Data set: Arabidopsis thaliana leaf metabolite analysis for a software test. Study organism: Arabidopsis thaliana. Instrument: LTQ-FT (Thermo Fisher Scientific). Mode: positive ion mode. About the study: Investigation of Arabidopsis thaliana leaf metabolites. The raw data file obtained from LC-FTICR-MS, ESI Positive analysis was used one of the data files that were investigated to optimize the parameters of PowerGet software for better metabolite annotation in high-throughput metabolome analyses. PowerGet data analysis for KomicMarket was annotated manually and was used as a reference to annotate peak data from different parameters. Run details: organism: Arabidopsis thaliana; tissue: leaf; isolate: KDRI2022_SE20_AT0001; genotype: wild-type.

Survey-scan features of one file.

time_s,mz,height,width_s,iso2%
1159,595.166,4.1e5,9,-
1159,617.148,1.1e5,9,-
1159,595.157,1.1e5,9,-
1162,799.340,2.2e5,10,12
1166,340.160,4.1e5,11,-
1166,662.287,2.7e5,9,5
1166,340.157,1.1e5,11,-
1166,667.242,1.1e5,9,-
1180,741.224,1.3e5,9,-
1200,235.181,1.5e5,45,-
1215,235.181,1.3e5,11,-
1219,736.317,1.4e5,15,12
1221,540.244,3.6e5,11,-
1221,540.237,1.1e5,11,-
1232,579.171,1.3e6,8,4
1232,579.162,2.8e5,8,-
1232,1157.336,1.6e5,8,-
1234,412.218,1.5e5,17,-
1244,374.145,1.7e5,8,-
1258,552.208,1.7e5,10,-
1266,573.271,1.9e5,9,-
1292,576.229,1.3e5,12,-
1298,235.181,1.6e5,26,-
1302,323.124,4.2e5,12,-
1302,628.214,1.1e5,9,-
1308,635.271,2.5e5,13,-
1308,783.309,1.1e5,11,-
1322,576.229,2.0e5,12,-
1324,353.135,1.4e5,9,-
1329,498.219,1.0e5,35,-
1331,1383.308,1.4e5,18,25
1333,1378.353,3.3e5,15,28
1335,1038.247,4.0e5,18,17
1335,681.167,2.3e5,18,6
1335,1038.198,1.9e5,18,23
1337,1038.275,1.1e6,18,15
1337,388.161,2.3e5,11,-
1337,341.087,2.0e5,18,-
1337,1043.231,1.6e5,20,14
1337,728.240,1.5e5,13,-
1340,698.193,3.0e6,17,8
1340,358.114,1.1e6,15,-
1340,698.180,6.6e5,17,8
1340,358.110,2.2e5,20,-
1342,703.149,6.3e5,17,6
1342,363.069,1.1e5,17,-
1358,793.329,1.9e5,8,-
1358,235.181,1.6e5,8,-
1377,235.181,1.6e5,46,-
1395,603.282,2.6e5,10,-
1405,474.234,1.7e5,10,-
1405,457.207,1.4e5,14,-
1409,178.036,1.3e5,10,-
1409,355.064,1.1e5,8,-
1419,490.228,1.1e5,8,-
1421,235.181,1.5e5,41,-
1432,619.276,1.1e6,9,6
1432,619.266,3.9e5,7,6
1432,636.303,2.9e5,9,-
1432,641.258,1.9e5,9,-
1439,698.193,1.2e5,15,-
1441,807.345,1.2e5,9,-
1449,680.349,1.3e5,8,-
1454,474.161,1.9e5,11,-
1470,235.181,1.2e5,8,-
1475,560.234,1.5e5,22,-
1486,235.181,1.3e5,9,-
1494,506.166,2.0e5,13,-
1507,224.186,1.5e5,12,-
1508,235.181,1.3e5,12,-
1513,560.234,4.3e5,11,3
1513,543.208,2.0e5,11,-
1513,560.225,1.2e5,11,-
1531,576.229,1.5e5,11,-
1542,235.181,1.5e5,11,-
1544,698.266,3.0e5,9,7
1544,703.221,1.1e5,9,-
1551,633.292,2.5e5,8,-
1560,726.391,1.5e5,10,-
1570,617.261,3.2e5,14,5
1570,617.250,1.1e5,14,-
1578,518.296,1.3e6,10,-
1578,501.270,8.0e5,10,2
1578,518.289,3.7e5,10,-
1578,523.252,3.6e5,10,-
1578,501.263,2.1e5,10,9
1578,518.277,1.7e5,10,-
1578,1018.560,1.6e5,8,-
1597,365.154,1.4e5,11,-
1597,1398.728,1.3e5,7,-
1599,708.381,2.3e6,11,6
1599,691.354,1.4e6,11,7
1599,713.336,8.1e5,11,8
1599,708.367,5.3e5,11,-
1599,691.341,3.7e5,11,7
1599,235.181,1.7e5,13,-
1599,713.322,1.7e5,11,10
1606,235.181,1.5e5,11,-
1614,235.181,1.6e5,11,-
1670,235.181,1.5e5,7,-
1675,609.281,8.0e5,11,5
1675,609.270,2.2e5,11,-
1681,1114.507,1.6e5,9,27
1683,1114.537,3.4e5,9,19
1683,1304.620,1.0e5,9,28
1726,235.181,1.4e5,7,-
1733,482.223,1.7e5,16,-
1744,607.265,3.2e5,9,-
1762,1114.539,4.2e5,13,22
1762,1114.508,1.8e5,13,25
1763,546.328,7.2e5,9,-
1763,661.251,4.0e5,7,13
1763,551.283,3.7e5,9,-
1763,529.301,3.7e5,9,-
1763,1128.554,2.3e5,13,17
1763,546.320,1.7e5,11,-
1763,895.425,1.4e5,9,17
1780,482.223,3.4e5,11,-
1780,487.179,1.1e5,11,-
1782,378.035,1.9e5,1211,30
1802,1142.568,1.3e5,10,21
1808,235.181,1.6e5,8,-
1822,1142.568,1.2e5,12,20
1845,1128.553,1.4e5,20,20
1865,675.254,1.6e5,19,-
1866,675.267,9.5e5,17,14
1866,909.441,3.4e5,19,18
1872,235.181,1.7e5,7,-
1929,235.181,1.9e5,11,-
1939,1018.596,1.1e5,34,-
1968,1034.591,1.1e5,30,24
1975,235.181,2.1e5,86,-
1979,828.511,1.6e5,25,10
2021,694.401,5.8e5,11,8
2021,677.375,2.2e5,11,-
2021,699.357,2.1e5,11,-
2021,694.388,1.2e5,11,-
2025,1016.581,1.7e5,12,15
2033,235.181,1.9e5,32,-
2042,930.507,1.3e5,23,15
2044,235.181,1.7e5,10,-
2044,1016.581,1.7e5,10,16
2053,744.417,1.1e5,11,-
2056,404.207,2.0e5,13,-
2058,235.181,1.7e5,9,-
2060,266.233,3.6e5,9,-
2060,504.317,1.6e5,11,-
2062,1032.576,5.7e5,11,18
2062,1015.549,2.5e5,11,19
2062,1037.531,2.1e5,11,-
2062,1032.549,2.1e5,11,-
2062,828.511,1.7e5,22,10
2062,1032.502,1.2e5,11,18
2062,1015.524,1.1e5,11,-
2067,266.233,5.7e5,16,-
2067,249.206,1.6e5,20,-
2069,271.188,1.6e5,14,-
2076,253.086,9.7e5,6,-
2080,253.086,1.6e6,12,-
2080,254.089,2.7e5,12,-
2080,1015.548,2.5e5,12,23
2080,253.081,2.5e5,12,-
2080,1037.531,2.3e5,12,17
2080,1032.549,2.0e5,12,25
2080,505.165,1.3e5,10,-
2080,1015.524,1.2e5,12,-
2080,1032.502,1.1e5,12,-
2090,253.087,2.2e5,6,-
2098,235.181,2.0e5,11,-
2111,235.181,2.1e5,49,-
2111,844.506,1.3e5,24,-
2113,826.496,8.9e5,13,10
2113,809.469,3.0e5,13,12
2113,831.451,2.9e5,13,15
2113,826.477,2.0e5,13,17
2138,740.422,2.0e5,13,9
2147,235.181,1.9e5,9,-
2147,599.410,1.5e5,13,12
2156,842.491,1.4e6,13,13
2156,825.464,1.0e6,13,12
2156,847.447,5.0e5,13,13
2156,842.472,3.2e5,13,13
2156,825.446,2.7e5,13,12
2156,698.412,2.6e5,13,-
2156,842.441,2.0e5,13,9
2156,847.428,1.3e5,13,-
2156,703.367,1.2e5,13,-
2156,663.411,1.2e5,11,-
2156,663.375,1.1e5,13,-
2160,235.181,1.6e5,14,-
2167,914.513,1.5e6,14,16
2167,919.468,4.2e5,14,13
2167,914.491,4.0e5,14,13
2167,914.454,2.7e5,14,21
2167,856.543,1.4e5,36,-
2169,879.476,9.9e5,14,15
2169,879.455,2.3e5,16,17
2169,717.422,1.6e5,11,-
2169,879.421,1.3e5,16,11
2174,1030.597,1.1e5,12,-
